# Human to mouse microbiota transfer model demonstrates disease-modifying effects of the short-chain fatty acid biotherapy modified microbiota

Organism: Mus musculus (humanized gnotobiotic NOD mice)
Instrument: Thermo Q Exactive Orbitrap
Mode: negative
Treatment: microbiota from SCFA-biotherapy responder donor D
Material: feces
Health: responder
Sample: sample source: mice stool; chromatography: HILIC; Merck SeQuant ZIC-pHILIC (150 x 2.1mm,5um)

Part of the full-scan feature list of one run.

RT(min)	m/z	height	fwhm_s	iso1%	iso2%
10.51	329.1351	3.7e5	55	-	-
10.51	167.0349	3.1e5	9	-	-
10.51	212.0557	3.1e5	9	-	-
10.51	138.0558	3.0e5	11	-	-
10.51	248.1217	2.9e5	4	-	-
10.51	171.0300	2.9e5	11	-	-
10.51	194.0459	2.7e5	15	-	-
10.52	202.0409	2.1e6	15	-	-
10.52	364.1506	2.0e6	15	23	-
10.52	155.0347	1.9e6	19	-	-
10.52	94.9805	1.9e6	204	-	-
10.52	202.0975	1.4e6	17	-	-
10.52	202.1080	1.3e6	14	-	-
10.52	345.0794	7.0e5	22	-	-
10.52	117.0192	6.4e5	30	-	-
10.52	361.1132	5.9e5	24	-	-
10.52	490.1560	4.7e5	18	-	-
10.52	509.1976	4.0e5	20	-	-
10.52	140.0714	3.5e5	16	-	-
10.52	299.1507	3.5e5	12	-	-
10.52	302.0880	3.4e5	29	-	-
10.52	323.1182	3.3e5	7	-	-
10.52	92.0432	3.3e5	13	-	-
10.52	417.1506	3.0e5	13	-	-
10.52	301.1045	2.7e5	7	-	-
10.54	264.0460	1.0e6	20	-	-
10.54	248.0172	8.0e5	13	-	-
10.54	108.0503	5.4e5	22	-	-
10.54	141.0557	4.5e5	21	-	-
10.54	255.0984	3.9e5	14	-	-
10.54	308.0358	2.9e5	9	-	-
10.55	173.0454	1.7e6	18	-	-
10.55	252.0986	1.5e6	15	-	-
10.55	444.1863	9.5e5	31	-	-
10.55	233.0098	9.1e5	18	-	-
10.55	481.2022	6.5e5	12	-	-
10.55	181.5717	5.0e5	27	-	-
10.55	87.0085	4.9e5	15	-	-
10.55	111.0450	3.2e5	18	-	-
10.57	184.0612	1.9e6	15	-	-
10.57	227.0394	1.2e6	13	-	-
10.57	526.1764	1.1e6	17	30	-
10.57	427.1325	9.8e5	11	-	-
10.57	114.0194	8.2e5	15	-	-
10.57	225.0569	5.9e5	26	-	-
10.57	180.0444	5.8e5	18	-	-
10.57	265.0674	5.6e5	17	-	-
10.57	434.1296	4.6e5	19	-	-
10.57	180.0525	4.5e5	17	-	-
10.57	450.0685	4.0e5	20	-	-
10.57	103.0399	3.7e5	20	-	-
10.57	106.9805	2.5e5	9	-	-
10.58	268.0586	2.5e6	29	38	-
10.58	286.0543	1.1e6	26	-	-
10.58	211.0611	5.8e5	35	-	-
10.58	263.0660	5.1e5	20	-	-
10.58	191.0203	4.5e5	14	-	-
10.58	464.1340	3.9e5	14	-	-
10.58	403.1243	3.5e5	14	-	-
10.58	217.1181	3.4e5	5	-	-
10.60	127.0399	1.3e6	26	-	-
10.60	366.1388	9.1e5	18	-	-
10.60	268.0439	9.0e5	27	-	-
10.60	382.1727	4.0e5	15	-	-
10.60	201.0503	3.7e5	15	-	-
10.60	162.0489	3.5e5	15	-	-
10.60	250.0936	2.8e5	15	-	-
10.61	324.1013	2.2e6	16	-	-
10.61	243.1236	2.2e6	13	-	-
10.61	162.0770	1.1e6	24	-	-
10.61	199.0973	9.4e5	11	-	-
10.61	121.0581	7.0e5	15	-	-
10.61	407.1300	6.7e5	28	-	-
10.61	277.1289	5.4e5	14	-	-
10.61	202.1123	5.3e5	15	-	-
10.61	172.0249	4.2e5	12	-	-
10.61	87.0449	3.7e5	25	-	-
10.63	182.0456	1.2e6	16	-	-
10.63	396.1876	5.2e5	20	-	-
10.63	150.0557	4.2e5	12	-	-
10.63	99.0450	3.2e5	28	-	-
10.63	144.0663	2.7e5	13	-	-
10.64	166.0543	1.8e6	215	-	-
10.64	197.1181	1.6e6	55	-	-
10.64	342.1309	1.2e6	35	-	-
10.64	297.0614	1.2e6	21	33	-
10.64	431.1068	5.7e5	9	-	-
10.64	120.5520	5.6e5	30	-	-
10.64	394.1345	3.4e5	5	-	-
10.66	370.0593	9.1e5	20	-	-
10.66	307.1031	8.6e5	25	-	-
10.66	115.0398	5.6e5	28	-	-
10.66	121.0293	4.7e5	4	-	-
10.66	108.0452	3.0e5	7	-	-
10.67	173.0930	2.1e6	21	-	-
10.67	306.1192	6.6e5	21	-	-
10.67	441.1026	4.8e5	22	-	-
10.69	339.0720	1.2e6	17	-	-
10.69	149.0454	1.2e6	20	-	-
10.69	237.0614	9.3e5	15	-	-
10.69	530.1505	8.1e5	8	-	-
10.69	190.0509	4.6e5	15	-	-
10.69	387.1872	3.9e5	6	-	-
10.69	267.0510	3.9e5	7	-	-
10.69	513.3271	3.3e5	9	-	-
10.71	206.0096	1.7e6	4	-	-
10.71	187.0722	1.5e6	32	-	-
10.71	221.0122	1.2e6	12	-	-
10.71	448.1602	9.6e5	10	-	-
10.71	381.1657	6.4e5	17	-	-
10.71	182.0902	6.0e5	12	-	-
10.71	170.0456	4.7e5	5	-	-
10.71	344.1819	3.1e5	5	-	-
10.72	123.9019	1.1e6	272	-	-
10.72	238.0716	1.0e6	17	-	-
10.72	418.0805	9.5e5	9	-	-
10.72	184.0976	4.8e5	8	-	-
10.72	164.0020	4.3e5	6	-	-
10.74	432.0597	1.9e6	15	30	-
10.74	215.0825	1.7e6	18	-	-
10.74	239.0229	5.3e5	12	-	-
10.74	215.1033	4.9e5	32	-	-
10.74	224.0922	4.1e5	23	-	-
10.75	365.1345	2.4e6	21	-	-
10.75	595.1291	1.3e6	20	-	-
10.75	579.1457	9.3e5	20	-	-
10.75	217.0353	6.4e5	20	-	-
10.75	259.0453	6.3e5	22	-	-
10.75	303.1447	5.4e5	17	-	-
10.75	172.0612	5.0e5	5	-	-
10.75	162.9598	4.4e5	13	-	-
10.75	180.0664	4.4e5	14	-	-
10.77	341.1467	1.9e6	19	-	-
10.77	132.0451	4.9e5	18	-	-
10.77	308.0801	4.2e5	28	-	-
10.78	274.0930	1.9e6	36	-	-
10.78	389.1233	1.1e6	14	-	-
10.78	330.1669	1.1e6	10	-	-
10.78	194.0573	1.0e6	17	-	-
10.78	248.0775	8.7e5	21	-	-
10.78	118.0294	7.1e5	13	-	-
10.78	293.1141	6.2e5	45	-	-
10.78	457.0626	5.9e5	12	-	-
10.78	327.1197	5.9e5	11	-	-
10.78	230.0214	5.9e5	20	-	-
10.78	300.1205	4.8e5	35	-	-
10.78	96.9696	4.6e5	91	-	-
10.78	96.9594	4.5e5	11	-	-
10.78	213.0406	4.4e5	25	-	-
10.80	303.0718	1.1e6	25	-	-
10.80	463.0872	9.5e5	17	-	-
10.80	258.0613	8.8e5	20	-	-
10.80	289.1409	8.7e5	23	-	-
10.80	225.0768	8.0e5	17	-	-
10.80	144.0451	7.4e5	15	-	-
10.80	145.0504	7.3e5	10	-	-
10.80	92.0655	3.9e5	28	-	-
10.80	142.5427	3.8e5	14	-	-
10.81	147.0307	2.1e6	31	-	-
10.81	188.0351	2.1e6	17	-	-
10.81	268.0200	2.0e6	18	-	-
10.81	282.0289	1.8e6	15	-	-
10.81	185.0565	1.4e6	25	-	-
10.81	438.1035	1.4e6	15	-	-
10.81	244.0193	1.2e6	15	-	-
10.81	197.0563	6.1e5	25	-	-
10.81	384.0935	5.6e5	9	-	-
10.83	434.0754	2.4e6	12	-	-
10.83	362.0623	2.4e6	11	-	-
10.83	496.1074	1.9e6	10	23	-
10.83	169.0504	1.3e6	14	-	-
10.83	535.1536	1.3e6	10	-	-
10.83	329.1029	8.8e5	21	-	-
10.83	451.2185	6.6e5	6	-	-
10.84	192.0052	1.1e6	14	-	-
10.84	227.0539	6.8e5	17	-	-
10.84	106.9805	3.9e5	22	-	-
10.86	351.0552	2.0e6	15	-	-
10.86	206.0718	2.0e6	15	-	-
10.86	187.0610	1.4e6	28	-	-
10.86	164.0643	1.1e6	33	-	-
10.86	134.0608	8.8e5	15	-	-
10.86	93.0450	8.7e5	25	-	-
10.86	227.1035	8.3e5	57	-	-
10.86	169.0175	7.5e5	20	-	-
10.86	143.0346	7.4e5	14	-	-
10.86	196.0610	5.5e5	8	-	-
10.87	370.1133	1.9e6	15	-	-
10.87	288.1087	1.3e6	41	-	-
10.87	272.1253	8.6e5	23	-	-
10.87	398.0543	7.9e5	13	-	-
10.87	263.0774	5.5e5	50	-	-
10.87	192.9977	5.4e5	12	-	-
10.87	270.0445	5.0e5	13	-	-
10.87	282.2519	4.0e5	66	-	-
10.87	448.1601	3.5e5	9	-	-
10.89	433.0887	9.0e5	15	-	-
10.89	153.0290	8.6e5	19	-	-
10.89	250.0389	7.8e5	7	-	-
10.89	131.0348	7.6e5	25	-	-
10.89	366.1315	7.5e5	11	-	-
10.89	227.0358	6.5e5	15	-	-
10.89	227.2014	5.4e5	26	-	-
10.89	96.9597	4.6e5	12	-	-
10.89	170.0456	3.8e5	15	-	-
10.89	114.9361	2.8e5	29	-	-
10.90	305.1251	1.1e6	14	-	-
10.90	329.0476	9.1e5	16	-	-
10.90	128.0715	8.2e5	20	-	-
10.90	228.0876	6.9e5	80	-	-
10.90	534.1707	5.9e5	6	-	-
10.90	292.1400	4.8e5	11	-	-
10.90	334.1045	4.0e5	10	-	-
10.90	220.0723	3.9e5	10	-	-
10.90	481.2023	3.1e5	11	-	-
10.92	227.0411	1.3e6	11	-	-
10.92	135.0661	9.4e5	28	-	-
10.92	365.0985	8.9e5	15	-	-
10.92	220.0824	6.8e5	67	-	-
10.92	115.0035	5.5e5	29	-	-
10.92	271.0937	4.2e5	12	-	-
10.92	328.1516	3.7e5	10	-	-
10.92	250.0934	2.7e5	15	-	-
10.93	171.1024	1.0e6	74	-	-
10.93	175.0246	9.7e5	16	-	-
10.93	350.0712	8.3e5	16	-	-
10.93	392.0982	6.1e5	17	-	-
10.93	265.0932	4.6e5	35	-	-
10.93	261.0876	4.0e5	14	-	-
10.95	397.1606	1.4e6	25	-	-
10.95	223.0611	6.2e5	7	-	-
10.95	249.0049	5.7e5	21	-	-
10.95	285.1090	5.7e5	49	-	-
10.95	185.0565	5.5e5	22	-	-
10.95	150.0419	5.3e5	19	-	-
10.95	216.0981	4.2e5	6	-	-
10.95	202.0357	3.4e5	12	-	-
10.95	116.0352	3.3e5	5	-	-
10.95	388.1126	3.1e5	16	-	-
10.95	141.0192	3.0e5	27	-	-
10.96	299.1362	1.9e6	15	22	-
10.98	146.0457	2.0e6	25	-	-
10.98	382.1727	4.6e5	18	-	-
10.98	253.1191	4.0e5	12	-	-
10.98	339.1312	3.9e5	11	-	-
10.98	184.0329	3.7e5	12	-	-
10.98	264.0735	3.6e5	13	-	-
10.98	227.0925	2.7e5	16	-	-
10.99	261.0615	8.0e5	25	-	-
10.99	351.1558	4.2e5	28	-	-
10.99	434.1772	4.0e5	26	-	-
10.99	398.1642	3.7e5	9	-	-
10.99	283.1178	2.8e5	36	-	-
11.01	279.0978	1.5e6	18	-	-
11.01	218.1113	9.9e5	14	-	-
11.01	237.0979	3.0e5	17	-	-
11.01	243.1131	2.7e5	12	-	-
11.02	231.0506	2.8e6	34	11	-
11.02	267.0504	8.9e5	10	-	-
11.02	256.0939	7.9e5	29	-	-
11.02	323.0778	5.5e5	29	-	-
11.02	283.1304	3.6e5	22	-	-
11.02	390.1517	3.5e5	20	-	-
11.02	343.2345	3.2e5	11	-	-
11.02	111.0450	2.9e5	19	-	-
11.04	131.0905	1.2e6	14	-	-
11.04	387.1082	7.1e5	19	-	-
11.04	385.1729	6.2e5	24	-	-
11.04	138.0196	5.5e5	17	-	-
11.04	126.0195	3.3e5	15	-	-
11.04	313.1040	3.3e5	5	-	-
11.04	178.0720	3.3e5	14	-	-
11.04	413.1648	2.8e5	57	-	-
11.04	157.0869	2.6e5	21	-	-
11.05	137.1044	2.2e6	15	-	-
11.05	341.0871	1.0e6	23	19	-
11.05	325.1151	6.7e5	23	-	-
11.05	254.1031	6.0e5	15	-	-
11.05	276.0734	5.5e5	17	-	-
11.05	117.0192	4.1e5	33	-	-
11.05	102.0559	2.8e5	15	-	-
11.05	225.0988	2.8e5	13	-	-
11.07	275.0769	5.2e5	25	-	-
11.07	221.0523	3.4e5	16	-	-
11.07	253.2168	3.3e5	10	-	-
11.07	207.0297	3.3e5	18	-	-
11.07	252.0989	3.0e5	13	-	-
11.08	181.0594	1.5e6	16	-	-
11.08	176.0563	1.3e6	20	-	-
11.08	144.0301	5.8e5	15	-	-
11.08	243.0600	5.8e5	16	-	-
11.08	332.0775	5.8e5	16	-	-
11.08	285.0613	4.7e5	29	-	-
11.08	137.0244	3.7e5	18	-	-
11.08	171.0775	3.0e5	14	-	-
11.08	130.0508	3.0e5	17	-	-
11.08	283.0933	2.9e5	29	-	-
11.08	295.1296	2.8e5	29	-	-
11.10	515.1545	4.1e5	13	-	-
11.10	160.0745	2.8e5	16	-	-
11.10	431.1186	2.8e5	29	-	-
11.11	261.1342	1.4e6	16	-	-
11.11	277.1290	7.1e5	24	-	-
11.11	199.0716	4.2e5	32	-	-
11.11	211.0719	3.8e5	17	-	-
11.11	241.0828	3.1e5	20	-	-
11.13	174.0770	2.8e6	16	-	-
11.13	203.0560	2.4e6	19	8	-
11.13	204.0301	1.5e6	15	-	-
11.13	214.0719	1.4e6	33	-	-
11.13	336.1081	8.1e5	16	22	-
11.13	154.0510	8.1e5	88	-	-
11.13	239.1036	7.8e5	19	-	-
11.13	191.0825	5.1e5	20	-	-
11.13	153.0920	3.9e5	25	-	-
11.13	224.0589	3.1e5	16	-	-
11.13	140.0494	3.1e5	14	-	-
11.14	245.1140	2.4e6	41	-	-
11.14	250.0721	4.5e5	16	-	-
11.14	197.0930	3.1e5	24	-	-
11.14	201.1133	2.7e5	18	-	-
11.16	267.0966	1.5e6	36	-	-
11.16	260.0769	1.0e6	25	-	-
11.16	219.0510	9.8e5	24	-	-
11.16	323.1234	3.8e5	14	-	-
11.16	275.1129	2.8e5	19	-	-
11.16	201.1244	2.6e5	12	-	-
11.17	467.1400	1.2e6	18	-	-
11.17	218.0666	9.2e5	26	-	-
11.17	197.0819	7.2e5	40	-	-
11.17	259.0702	5.8e5	14	-	-
11.17	455.0966	4.2e5	17	-	-
11.17	447.2093	3.6e5	16	-	-
11.17	292.1040	3.5e5	30	-	-
11.19	149.0719	2.4e6	17	-	-
11.19	309.1068	1.4e6	17	14	-
11.19	197.0124	1.1e6	17	-	-
11.19	347.1138	6.7e5	27	-	-
11.19	179.0822	5.7e5	16	-	-
11.21	325.0980	3.3e5	16	-	-
11.21	139.0071	2.6e5	10	-	-
11.22	284.0444	1.5e6	14	-	-
11.22	350.1200	7.3e5	21	-	-
11.22	513.1383	4.0e5	16	-	-
11.22	203.0216	3.9e5	15	-	-
11.22	468.1457	3.8e5	19	-	-
11.22	189.0334	3.0e5	13	-	-
11.22	254.1146	2.7e5	21	-	-
11.22	204.0138	2.6e5	16	-	-
11.24	273.0615	1.8e6	37	-	-
11.24	291.0729	4.4e5	18	-	-
11.24	184.0250	3.8e5	25	-	-
11.24	470.1871	3.3e5	34	-	-
11.24	308.1246	3.3e5	26	-	-
11.24	381.1182	2.6e5	28	-	-
11.25	165.0767	1.3e6	17	-	-
11.25	446.1776	7.5e5	16	-	-
11.25	199.0612	5.5e5	21	-	-
11.25	288.1272	5.3e5	26	-	-
11.25	319.0624	4.0e5	14	-	-
11.25	401.0744	3.2e5	18	-	-
11.27	217.1192	1.3e6	15	13	-
11.27	157.0505	1.3e6	27	-	-
11.27	212.0675	7.3e5	22	-	-
11.27	397.1856	4.4e5	15	-	-
11.28	153.0191	8.0e5	19	-	-
11.28	421.1349	7.7e5	28	25	-
11.28	188.0564	6.5e5	25	-	-
11.28	239.0576	3.0e5	26	-	-
11.28	403.1824	2.6e5	21	-	-
11.30	177.0767	2.3e6	20	10	-
11.30	176.0022	2.0e6	13	-	-
11.30	159.0375	8.9e5	17	21	-
11.30	361.0923	5.7e5	18	-	-
11.30	181.0177	4.4e5	13	-	-
11.30	252.0876	3.8e5	53	-	-
11.30	223.0823	2.8e5	47	-	-
11.31	289.0929	2.3e6	17	-	-
11.31	128.0352	1.7e6	27	-	-
11.31	246.0982	7.0e5	52	-	-
11.31	281.1132	6.4e5	46	-	-
11.31	180.0277	6.4e5	16	-	-
11.31	196.0283	2.8e5	12	-	-
11.33	300.1207	9.8e5	28	19	-
11.34	145.0618	4.6e5	30	-	-
11.34	154.0573	4.2e5	13	-	-
11.34	449.1297	3.8e5	22	-	-
11.34	171.0662	3.4e5	31	-	-
11.36	269.1142	8.7e5	21	-	-
11.36	234.0982	3.1e5	16	-	-
11.37	292.0820	6.2e5	22	-	-
11.37	210.0770	4.3e5	16	-	-
11.37	214.0831	3.7e5	49	-	-
11.37	294.1088	3.6e5	24	-	-
11.39	219.0984	6.8e5	39	-	-
11.39	150.0405	5.6e5	21	-	-
11.39	329.2193	4.2e5	22	-	-
11.39	193.0173	3.4e5	14	-	-
11.39	269.0464	3.3e5	41	-	-
11.39	348.1201	2.8e5	33	-	-
